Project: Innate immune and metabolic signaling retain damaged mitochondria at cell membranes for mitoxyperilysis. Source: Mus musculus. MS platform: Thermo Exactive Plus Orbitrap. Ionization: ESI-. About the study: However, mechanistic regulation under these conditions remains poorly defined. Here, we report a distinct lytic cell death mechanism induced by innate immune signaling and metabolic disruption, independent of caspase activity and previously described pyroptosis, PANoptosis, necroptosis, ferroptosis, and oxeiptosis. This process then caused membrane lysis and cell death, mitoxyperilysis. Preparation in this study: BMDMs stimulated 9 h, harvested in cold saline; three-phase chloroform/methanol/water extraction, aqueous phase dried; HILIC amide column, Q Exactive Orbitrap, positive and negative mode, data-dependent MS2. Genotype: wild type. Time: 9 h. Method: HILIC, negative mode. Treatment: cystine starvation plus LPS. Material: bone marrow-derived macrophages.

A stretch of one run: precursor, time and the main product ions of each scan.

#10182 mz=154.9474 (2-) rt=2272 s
MZ                  Relative intensity
=======================================
50.885              1
51.422              1
59.013              5
66.936              1
69.558              1
72.993              2
87.903              1
98.845              1
118.479             1
121.582             1
123.011             1
126.394             1
139.892             1
151.232             1
154.947             100
157.093             1
171.090             1
172.958             7

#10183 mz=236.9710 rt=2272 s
MZ                  Relative intensity
=======================================
59.013              100
78.959              4
133.968             7
176.971             7
177.958             5
194.982             41

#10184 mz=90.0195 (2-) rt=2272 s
MZ                  Relative intensity
=======================================
51.724              18
52.992              17
54.856              19
55.277              23
55.695              19
57.358              21
58.617              19
62.185              22
65.729              18
67.071              22
69.293              21
70.457              18
72.056              19
86.303              20
90.020              100
91.631              29
97.407              21
104.668             24

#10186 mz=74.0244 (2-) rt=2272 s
MZ                  Relative intensity
=======================================
52.850              3
54.437              3
57.993              38
58.005              8
59.783              3
61.975              3
64.906              3
69.878              4
74.024              100
76.164              3
92.075              3

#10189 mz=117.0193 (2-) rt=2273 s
MZ                  Relative intensity
=======================================
73.029              100
99.009              9
117.019             23

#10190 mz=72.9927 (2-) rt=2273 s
MZ                  Relative intensity
=======================================
51.576              1
53.379              1
57.953              1
72.993              100
77.986              1

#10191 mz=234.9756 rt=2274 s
MZ                  Relative intensity
=======================================
59.013              100
131.973             8
175.963             6

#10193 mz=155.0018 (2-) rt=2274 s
MZ                  Relative intensity
=======================================
58.868              13
59.013              36
61.793              15
62.169              14
72.993              32
88.612              15
91.698              15
91.949              14
101.166             16
110.270             15
119.254             15
122.844             14
125.198             17
131.481             15
161.148             16
164.366             18
167.364             15
172.958             100

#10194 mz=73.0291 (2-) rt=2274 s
MZ                  Relative intensity
=======================================
55.156              1
56.549              1
68.854              1
73.029              100
76.259              1
80.926              1

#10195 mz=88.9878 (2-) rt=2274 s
MZ                  Relative intensity
=======================================
59.013              100
60.993              59
61.014              4
65.281              4
65.659              4
65.672              3
71.127              3
80.082              5
83.869              4
88.988              33
91.402              4
99.416              4
104.285             4

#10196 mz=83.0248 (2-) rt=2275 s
MZ                  Relative intensity
=======================================
53.849              5
65.014              6
65.863              6
66.959              8
67.738              7
68.001              10
70.960              5
73.461              7
79.552              6
83.025              100
89.437              7

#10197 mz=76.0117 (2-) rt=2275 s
MZ                  Relative intensity
=======================================
60.917              2
64.236              2
64.433              2
66.360              2
71.262              2
76.012              100
93.656              2
